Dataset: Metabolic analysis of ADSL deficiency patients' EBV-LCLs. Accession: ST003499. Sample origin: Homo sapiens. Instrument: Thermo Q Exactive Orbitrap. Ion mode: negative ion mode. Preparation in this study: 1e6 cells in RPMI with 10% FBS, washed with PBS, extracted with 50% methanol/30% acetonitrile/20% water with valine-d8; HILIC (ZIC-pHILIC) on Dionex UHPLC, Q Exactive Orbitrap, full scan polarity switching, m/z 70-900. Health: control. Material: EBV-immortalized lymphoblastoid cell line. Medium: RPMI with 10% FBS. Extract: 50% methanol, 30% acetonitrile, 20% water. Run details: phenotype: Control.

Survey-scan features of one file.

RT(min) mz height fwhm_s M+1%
8.46 219.190 5.4e4 19 -
8.46 332.860 5.1e4 40 -
8.48 76.970 3.7e5 11 -
8.48 123.057 1.2e5 140 -
8.48 266.741 6.2e4 121 -
8.50 234.922 6.7e4 85 -
8.52 312.915 1.1e5 49 -
8.52 272.922 6.3e4 44 -
8.54 173.957 4.1e5 104 -
8.54 334.897 2.0e5 96 -
8.54 108.046 5.2e4 112 -
8.56 228.932 5.4e5 107 -
8.56 180.813 1.9e5 88 -
8.56 269.140 5.3e4 49 -
8.59 146.966 2.0e5 90 -
8.59 222.765 1.6e5 49 -
8.59 219.185 1.1e5 22 -
8.61 178.072 3.4e5 20 -
8.61 78.919 2.9e5 47 -
8.61 122.968 1.8e5 126 -
8.61 142.051 1.7e5 11 -
8.61 206.950 1.4e5 112 -
8.61 204.099 8.5e4 18 -
8.63 154.947 5.0e5 102 -
8.63 125.900 3.4e5 34 -
8.63 188.939 2.5e5 112 -
8.63 313.931 1.2e5 96 -
8.63 252.169 5.4e4 52 -
8.65 73.030 4.3e5 6 -
8.65 114.902 8.5e4 85 -
8.65 174.962 7.3e4 63 -
8.65 191.020 7.2e4 22 -
8.67 140.978 1.2e5 119 -
8.67 131.046 1.1e5 20 -
8.67 283.079 5.2e4 45 -
8.69 84.991 6.1e4 39 -
8.69 253.145 5.3e4 135 -
8.71 142.917 1.5e5 120 -
8.71 252.884 1.4e5 93 -
8.71 400.868 1.3e5 56 -
8.71 268.925 1.1e5 54 -
8.71 220.767 6.3e4 29 -
8.71 244.906 6.3e4 44 -
8.73 95.980 5.7e5 77 -
8.73 232.925 5.2e5 99 -
8.73 80.917 2.9e5 6 -
8.73 184.968 2.7e5 125 -
8.73 224.763 1.1e5 47 -
8.73 337.906 5.5e4 28 -
8.73 139.076 5.1e4 46 -
8.76 302.073 1.6e5 27 -
8.76 349.163 7.7e4 34 -
8.76 328.880 5.2e4 15 -
8.78 162.960 6.6e5 112 -
8.78 206.047 5.7e5 5 9
8.78 180.067 5.6e5 5 -
8.78 136.863 4.9e5 5 -
8.78 178.815 4.6e5 96 -
8.78 250.037 2.9e5 11 -
8.78 217.030 2.3e5 9 -
8.78 156.943 1.9e5 14 -
8.78 193.072 1.7e5 138 -
8.78 190.016 1.6e5 5 -
8.78 215.093 1.5e5 9 -
8.78 227.093 1.5e5 11 -
8.78 275.054 1.5e5 5 -
8.78 199.007 1.4e5 112 -
8.78 237.092 1.4e5 5 -
8.78 253.087 1.3e5 6 -
8.78 260.129 1.2e5 29 -
8.78 185.046 1.0e5 30 -
8.78 149.045 1.0e5 24 -
8.78 226.109 1.0e5 11 -
8.78 222.915 9.9e4 23 -
8.78 118.005 9.5e4 9 -
8.78 96.960 9.5e4 22 -
8.78 290.029 8.9e4 83 -
8.78 256.086 8.7e4 8 -
8.78 272.019 8.6e4 8 -
8.78 167.054 7.6e4 8 -
8.78 255.088 7.3e4 18 -
8.78 281.140 7.3e4 22 -
8.78 297.135 6.8e4 23 -
8.78 135.971 6.8e4 52 -
8.78 311.114 6.8e4 18 -
8.78 330.172 6.6e4 27 -
8.78 221.067 6.5e4 20 -
8.78 241.072 6.5e4 39 -
8.78 192.103 6.1e4 16 -
8.78 79.956 5.9e4 9 -
8.78 283.119 5.8e4 19 -
8.78 295.119 5.4e4 5 -
8.78 259.083 5.4e4 38 -
8.78 267.124 5.3e4 27 -
8.78 247.119 5.2e4 8 -
8.78 305.176 5.0e4 6 -
8.78 156.030 5.0e4 21 -
8.80 219.186 1.1e5 23 -
8.80 310.902 7.8e4 72 -
8.80 194.940 6.8e4 96 -
8.80 319.004 6.7e4 32 -
8.80 277.145 6.3e4 66 -
8.82 73.030 4.6e5 15 -
8.82 76.970 3.5e5 10 -
8.82 94.984 7.3e4 27 -
8.82 197.055 7.2e4 30 -
8.82 321.002 5.3e4 23 -
8.84 211.001 2.3e5 15 -
8.84 166.957 1.7e5 126 -
8.84 239.077 9.1e4 30 -
8.84 262.908 5.3e4 39 -
8.88 193.065 6.5e4 14 -
8.90 258.982 2.2e5 29 -
8.90 260.980 2.1e5 32 -
8.90 351.962 7.6e4 14 -
8.92 285.990 1.0e5 11 -
8.94 76.970 3.7e5 23 -
8.94 202.033 1.0e5 16 -
8.97 73.029 4.5e5 9 -
8.97 158.043 2.4e5 16 -
8.97 203.029 1.8e5 14 -
8.97 358.136 1.5e5 13 -
8.97 180.025 1.0e5 14 -
8.97 300.130 6.9e4 13 -
8.97 94.993 6.9e4 10 -
8.97 383.115 6.7e4 14 -
8.99 119.054 6.6e5 8 -
8.99 259.091 4.5e5 11 -
8.99 74.025 2.2e5 39 -
8.99 245.997 1.4e5 14 -
9.01 339.141 8.5e4 14 -
9.01 100.004 6.8e4 196 -
9.03 72.009 1.9e5 19 -
9.03 369.994 1.5e5 16 -
9.05 105.936 4.2e5 85 -
9.05 290.088 2.0e5 15 -
9.05 293.016 1.5e5 14 -
9.05 378.098 1.3e5 18 -
9.05 79.956 7.5e4 11 -
9.05 392.994 6.9e4 8 -
9.07 265.048 4.2e5 10 -
9.07 294.013 9.2e4 13 -
9.07 287.030 7.4e4 9 -
9.07 205.072 6.3e4 5 -
9.07 241.108 5.6e4 115 -
9.09 308.099 3.2e5 18 -
9.09 269.964 2.1e5 29 -
9.09 364.092 1.9e5 15 -
9.09 328.125 1.5e5 11 -
9.09 219.186 1.2e5 34 -
9.09 120.055 9.8e4 16 -
9.09 335.937 8.8e4 11 -
9.09 209.067 6.9e4 13 -
9.09 119.048 6.7e4 11 -
9.09 154.051 5.0e4 64 -
9.11 124.020 1.6e5 5 -
9.11 118.038 6.8e4 15 -
9.11 219.143 6.7e4 32 -
9.11 245.067 6.2e4 15 -
9.11 183.139 5.6e4 13 -
9.13 247.982 1.6e5 25 -
9.15 124.003 4.0e5 6 -
9.15 124.001 1.6e5 13 -
9.15 564.998 1.3e5 16 -
9.15 305.045 6.6e4 25 -
9.15 523.965 6.4e4 6 -
9.18 126.012 4.4e5 8 -
9.18 273.000 2.3e5 18 -
9.18 94.993 7.6e4 14 -
9.18 306.076 6.6e4 25 -
9.18 219.088 6.4e4 31 -
9.18 123.045 6.2e4 14 -
9.20 130.051 3.8e5 9 -
9.20 334.082 3.4e5 15 -
9.20 521.034 2.2e5 11 -
9.20 176.056 1.9e5 40 -
9.20 219.164 1.2e5 67 -
9.20 264.161 8.8e4 19 -
9.20 711.995 7.5e4 6 -
9.20 72.993 5.7e4 15 -
9.20 121.992 5.6e4 16 -
9.22 125.007 6.0e5 16 -
9.22 418.001 2.8e5 18 -
9.22 145.062 1.4e5 11 -
9.22 229.972 1.2e5 26 -
9.22 668.031 8.8e4 12 -
9.22 646.049 7.4e4 6 -
9.22 357.940 7.2e4 14 -
9.22 112.999 6.1e4 9 -
9.24 396.019 7.4e4 11 -
9.24 111.947 5.3e4 6 -
9.26 207.990 3.1e5 19 -
9.26 87.009 2.7e5 9 -
9.26 310.997 2.6e5 21 -
9.26 335.096 2.6e5 21 17
9.26 299.969 2.1e5 19 -
9.26 79.958 2.0e5 16 -
9.26 543.016 1.5e5 15 -
9.26 499.052 1.3e5 11 -
9.26 106.981 7.2e4 14 -
9.26 690.012 7.0e4 15 -
9.26 154.051 5.1e4 26 -
9.28 124.011 4.5e5 12 12
9.28 125.004 3.0e5 17 -
9.28 124.021 2.7e5 15 -
9.28 123.992 2.3e5 10 -
9.28 124.015 1.4e5 16 -
9.28 306.067 8.2e4 23 -
9.28 143.916 7.9e4 6 -
9.28 197.975 7.0e4 19 -
9.28 155.035 5.5e4 15 -
9.30 375.950 3.4e5 20 18
9.30 79.957 1.6e5 20 -
9.30 345.098 1.2e5 21 -
9.30 124.017 8.7e4 16 -
9.30 128.072 6.3e4 22 -
9.30 283.119 5.1e4 30 -
9.32 147.030 4.0e5 45 -
9.32 125.900 3.1e5 21 -
9.32 298.972 2.3e5 18 16
9.32 457.994 1.5e5 18 -
9.32 124.045 9.9e4 10 -
9.32 313.051 7.9e4 24 -
9.32 123.968 7.5e4 4 -
9.32 267.160 6.0e4 19 -
9.34 376.969 1.7e5 24 -
9.34 305.075 1.3e5 23 -
9.34 114.936 9.9e4 16 -
9.34 335.936 8.2e4 15 -
9.34 171.031 6.3e4 9 -
9.34 167.071 6.1e4 7 -
9.34 225.077 5.9e4 49 -
9.34 115.051 5.6e4 11 -
9.36 208.985 2.8e5 14 -
9.36 194.049 1.3e5 14 -
9.36 416.961 8.7e4 14 -
9.36 151.076 5.3e4 38 -
9.36 127.015 5.2e4 54 -
9.38 101.024 3.9e5 169 -
9.38 111.009 6.3e4 30 -
9.40 383.012 8.1e4 9 -
9.40 158.046 7.6e4 15 -
9.40 436.113 5.6e4 5 -
9.43 277.048 3.9e5 9 -
9.43 130.046 1.2e5 6 -
9.43 249.171 1.0e5 218 -
9.43 317.040 9.1e4 9 -
9.43 141.056 7.2e4 51 -
9.43 321.050 5.7e4 9 -
9.45 103.999 5.6e5 91 -
9.45 87.009 3.0e5 48 -
9.45 417.189 1.1e5 21 -
9.45 250.037 9.5e4 43 -
9.45 94.993 8.7e4 24 -
9.45 205.072 8.6e4 43 -
9.45 136.863 6.6e4 38 -
9.47 349.162 1.3e5 16 -
9.47 130.055 1.3e5 15 -
9.47 130.065 9.9e4 5 -
9.47 139.040 6.0e4 17 -
9.47 167.035 5.0e4 10 -
9.49 164.035 2.6e5 171 -
9.49 217.030 1.0e5 19 -
9.49 158.046 9.4e4 36 -
9.49 253.218 5.6e4 16 -
9.49 168.028 5.5e4 7 -
9.49 190.010 5.2e4 9 -
9.51 170.043 6.9e5 15 7
9.51 179.056 5.1e5 20 -
9.51 242.052 3.1e5 23 -
9.51 261.109 2.8e5 9 -
9.51 214.033 2.6e5 14 -
9.51 254.026 1.4e5 15 -
9.51 276.008 1.1e5 13 -
9.51 226.039 1.0e5 11 -
9.51 305.016 9.4e4 14 -
9.51 192.026 9.3e4 13 -
9.51 389.056 8.2e4 7 -
9.51 306.013 7.7e4 10 -
9.51 172.062 6.6e4 30 -
9.51 381.994 6.5e4 10 -
9.51 463.194 6.5e4 13 -
9.51 219.087 6.0e4 30 -
9.51 319.095 5.7e4 5 -
9.51 211.098 5.4e4 18 -
9.53 283.091 6.9e5 10 13
9.53 76.970 3.9e5 16 -
9.53 125.900 3.9e5 21 -
9.53 119.035 1.7e5 103 -
9.53 215.029 1.2e5 13 -
9.53 257.998 9.8e4 10 -
9.53 154.037 7.3e4 40 -
9.53 351.142 6.2e4 9 -
9.53 495.020 5.6e4 9 -
9.53 267.160 5.4e4 40 -
9.55 130.066 8.7e4 11 -
9.55 343.064 7.7e4 30 -
9.55 219.208 5.8e4 35 -
9.55 370.136 5.8e4 10 -
9.57 242.104 1.5e5 107 -
9.57 341.980 1.1e5 15 -
9.57 194.059 7.5e4 19 -
9.57 257.103 6.2e4 20 -
9.57 231.099 5.9e4 16 -
9.57 170.090 5.9e4 25 -
9.57 307.103 5.5e4 10 -
9.57 247.082 5.2e4 23 -
9.59 96.985 1.2e5 48 -
9.59 144.067 9.6e4 64 -
9.59 140.978 9.5e4 40 -
9.59 94.977 7.6e4 19 -
9.59 94.983 7.6e4 34 -
9.59 262.145 7.3e4 36 -
9.59 381.204 6.1e4 44 -
9.59 211.061 5.3e4 46 -
9.59 123.045 5.0e4 30 -
9.61 262.006 1.6e5 11 -
9.61 149.045 9.6e4 30 -
9.61 239.093 6.7e4 16 -
9.61 198.023 5.9e4 56 -
9.61 209.082 5.1e4 39 -
9.63 156.067 2.1e5 296 -
9.63 283.103 9.5e4 10 -
9.63 194.940 5.3e4 14 -
9.63 283.155 5.3e4 43 -
9.65 137.036 1.1e5 159 -
9.65 334.126 1.1e5 13 -
9.65 208.935 9.1e4 34 -
9.65 197.082 6.9e4 122 -
9.65 219.140 6.3e4 23 -
9.65 297.135 6.1e4 36 -
9.68 76.970 4.0e5 14 -
9.68 152.044 2.8e5 14 -
9.68 288.120 2.5e5 16 -
9.68 162.077 1.7e5 14 -
9.68 192.037 1.4e5 13 -
9.68 219.186 1.1e5 38 -
9.68 302.073 1.1e5 19 -
9.70 258.009 1.4e5 13 -
9.70 181.072 1.1e5 41 -
9.70 239.040 8.1e4 23 -
9.70 207.087 7.3e4 39 -
9.70 298.001 6.3e4 10 -
9.72 94.993 7.5e4 21 -
9.72 283.078 6.6e4 36 -
9.72 394.147 6.6e4 10 -
9.72 190.072 5.5e4 44 -
9.72 313.130 5.1e4 40 -
9.74 154.947 6.2e5 35 -
9.74 176.044 2.0e5 24 -
9.74 328.028 1.6e5 18 -
9.74 302.101 1.2e5 16 -
9.74 112.052 1.0e5 34 -
9.74 155.059 8.4e4 18 -
9.74 120.046 7.9e4 44 -
9.74 140.986 6.9e4 43 -
9.74 229.083 6.7e4 30 -
9.74 110.072 5.9e4 19 -
9.74 216.037 5.5e4 21 -
9.74 387.166 5.4e4 5 -
9.74 290.030 5.2e4 28 -
9.76 108.013 6.5e5 5 -
9.76 411.090 6.0e4 40 -
9.76 137.001 5.7e4 21 -
9.78 256.096 3.4e5 15 -
9.78 197.022 2.8e5 15 -
9.78 192.988 2.0e5 15 -
9.78 226.049 1.2e5 14 -
9.78 199.061 9.7e4 191 -
9.78 230.020 8.9e4 14 -
9.78 340.078 7.4e4 13 -
9.78 152.996 7.3e4 9 -
9.78 242.080 6.7e4 11 -
9.80 572.081 2.9e5 13 20
9.80 159.066 2.0e5 142 -
9.80 219.167 8.8e4 20 -
9.80 114.936 7.7e4 8 -
9.80 159.030 7.1e4 41 -
9.82 90.971 4.3e5 77 -
9.82 241.012 1.1e5 16 -
9.82 116.960 7.6e4 39 -
9.82 121.041 5.2e4 47 -
9.84 348.097 8.0e4 13 -
9.84 83.036 7.8e4 41 -
9.86 125.900 3.4e5 34 -
9.86 285.064 1.1e5 13 -
9.86 283.974 8.6e4 11 -
9.86 174.962 7.9e4 33 -
9.86 288.076 7.7e4 11 -
9.86 282.977 7.4e4 11 -
9.86 103.015 6.8e4 43 -
9.86 277.145 6.7e4 45 -
9.86 271.061 5.7e4 8 -
9.86 160.849 5.6e4 41 -
9.86 134.961 5.1e4 55 -
9.89 281.978 7.0e5 13 -
9.89 96.977 4.2e5 151 -
9.89 148.005 2.3e5 13 -
9.89 205.832 1.6e5 35 -
9.89 249.109 1.1e5 14 -
